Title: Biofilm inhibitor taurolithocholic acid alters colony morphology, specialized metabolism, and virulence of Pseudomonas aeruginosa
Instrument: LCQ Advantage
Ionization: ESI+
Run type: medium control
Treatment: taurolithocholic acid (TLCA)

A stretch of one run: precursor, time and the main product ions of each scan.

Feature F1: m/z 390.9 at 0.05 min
m/e  INTENSITY %
112.5  5
149.1  100
166.7  41
278.7  37

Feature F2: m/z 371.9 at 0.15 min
m/e  INTENSITY %
128.8  2
146.7  8
258.7  7
284.7  23
285.5  4
354.8  100
355.8  30
371.5  3

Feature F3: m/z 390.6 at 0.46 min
m/e  INTENSITY %
149.1  100
166.1  6
166.8  48
227.7  23
260.0  5
278.8  48
298.1  60

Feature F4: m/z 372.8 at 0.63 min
m/e  INTENSITY %
146.9  2
240.5  3
260.0  4
268.6  9
284.8  9
285.9  14
286.7  6
355.9  100
356.8  49

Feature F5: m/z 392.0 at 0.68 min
m/e  INTENSITY %
149.2  100
166.6  55
260.7  9
261.5  33
278.5  32

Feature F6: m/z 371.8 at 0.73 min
m/e  INTENSITY %
128.7  6
258.7  7
284.5  12
285.8  8
354.8  100
355.8  37

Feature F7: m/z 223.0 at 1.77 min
m/e  INTENSITY %
84.0  25
99.0  35
175.9  100
176.9  49
205.0  14
208.8  36

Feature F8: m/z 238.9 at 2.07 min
m/e  INTENSITY %
160.7  40
162.8  100
220.9  59

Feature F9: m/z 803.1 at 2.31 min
m/e  INTENSITY %
413.2  65
418.7  100
533.4  52
637.7  7
662.3  7
671.0  16
684.2  79
689.7  3
703.2  25
730.2  64
732.2  24
757.0  21
757.8  18
767.7  17

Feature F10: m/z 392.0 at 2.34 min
m/e  INTENSITY %
112.6  3
149.0  100
150.1  2
166.1  4
166.8  39
260.5  14
278.7  66

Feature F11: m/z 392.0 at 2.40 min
m/e  INTENSITY %
112.7  4
149.0  100
150.2  4
166.8  51
259.6  5
260.5  15
278.7  68

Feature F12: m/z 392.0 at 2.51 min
m/e  INTENSITY %
112.6  4
149.0  100
150.1  3
166.7  74
260.5  15
278.8  82
279.7  4

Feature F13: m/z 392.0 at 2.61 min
m/e  INTENSITY %
112.8  3
149.0  100
150.0  6
166.8  47
167.7  4
259.9  9
260.6  7
278.7  50
279.8  4

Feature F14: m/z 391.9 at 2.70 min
m/e  INTENSITY %
112.5  3
149.0  100
165.7  2
166.7  59
167.7  2
260.5  18
261.4  4
277.9  2
278.8  66
279.7  3

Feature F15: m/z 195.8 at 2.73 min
m/e  INTENSITY %
132.8  2
163.1  29
163.8  100
167.1  3
176.8  4
180.6  15
181.5  34
192.4  13

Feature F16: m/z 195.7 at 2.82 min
m/e  INTENSITY %
80.9  4
89.0  3
135.0  5
153.8  8
162.6  17
163.7  100
174.8  4
180.5  8
181.5  32
195.5  5

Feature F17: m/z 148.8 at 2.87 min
m/e  INTENSITY %
116.6  100
118.8  2
129.8  10
130.8  22
134.5  27

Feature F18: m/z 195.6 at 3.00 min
m/e  INTENSITY %
132.7  14
149.6  10
162.7  37
163.6  100
167.3  5
168.1  13
177.0  12
178.8  6
180.9  83
181.5  26
183.7  12
186.5  29
192.5  8
195.7  24

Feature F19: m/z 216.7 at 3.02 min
m/e  INTENSITY %
159.8  11
180.8  8
184.8  23
186.8  5
197.9  9
198.8  100
199.7  5
201.7  32
203.6  8

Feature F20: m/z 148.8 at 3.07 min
m/e  INTENSITY %
58.8  6
84.8  6
101.7  21
104.7  4
116.7  100
121.0  9
130.3  9
134.4  19

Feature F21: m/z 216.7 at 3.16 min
m/e  INTENSITY %
85.1  29
127.0  58
153.7  6
155.7  32
159.8  9
170.8  24
175.2  18
180.2  34
183.4  47
197.8  12
198.7  100
199.8  38
203.5  12
216.4  18

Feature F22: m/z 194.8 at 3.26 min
m/e  INTENSITY %
100.7  5
132.2  6
143.9  2
149.8  4
151.1  11
152.6  3
160.7  4
161.7  65
162.8  18
165.8  6
176.9  17
179.6  100
180.7  24

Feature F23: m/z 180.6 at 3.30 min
m/e  INTENSITY %
72.9  7
74.8  2
104.9  7
122.9  20
133.6  5
147.4  5
148.0  3
149.1  12
149.7  6
162.9  100
166.4  6
171.7  6
180.6  4

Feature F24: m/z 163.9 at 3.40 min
m/e  INTENSITY %
74.8  4
100.3  7
104.8  5
106.6  12
118.0  5
118.8  7
120.8  8
122.7  2
131.2  9
131.9  11
133.6  20
134.7  12
145.5  3
149.7  100

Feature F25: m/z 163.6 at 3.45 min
m/e  INTENSITY %
88.7  26
100.6  27
104.8  12
116.9  35
118.6  22
120.8  22
130.5  18
131.6  45
133.0  42
133.7  33
134.8  7
146.7  10
148.6  24
149.6  100

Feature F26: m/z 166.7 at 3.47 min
m/e  INTENSITY %
70.9  17
104.9  64
120.1  47
120.8  7
122.5  28
133.5  5
134.8  100
148.5  40
149.1  19
150.0  28
150.8  46
151.8  19
152.7  66
166.8  53

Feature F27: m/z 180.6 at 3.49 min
m/e  INTENSITY %
104.6  28
116.4  13
121.0  6
123.0  4
134.7  4
147.9  17
148.7  53
153.0  4
158.5  29
160.9  10
161.9  15
162.8  100
165.9  5
166.8  69

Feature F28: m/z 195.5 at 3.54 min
m/e  INTENSITY %
132.5  27
138.8  55
148.5  20
152.7  5
162.7  96
163.6  41
166.8  19
177.0  38
180.4  100
181.2  24

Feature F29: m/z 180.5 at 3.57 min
m/e  INTENSITY %
105.0  33
106.1  4
121.0  7
122.7  18
135.0  13
148.3  27
160.8  19
162.7  100
165.5  23
166.5  15

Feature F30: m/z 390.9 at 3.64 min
m/e  INTENSITY %
112.6  4
149.0  100
163.0  2
166.7  39
259.8  5
260.7  3
277.8  9
278.7  59
318.1  2
357.7  3
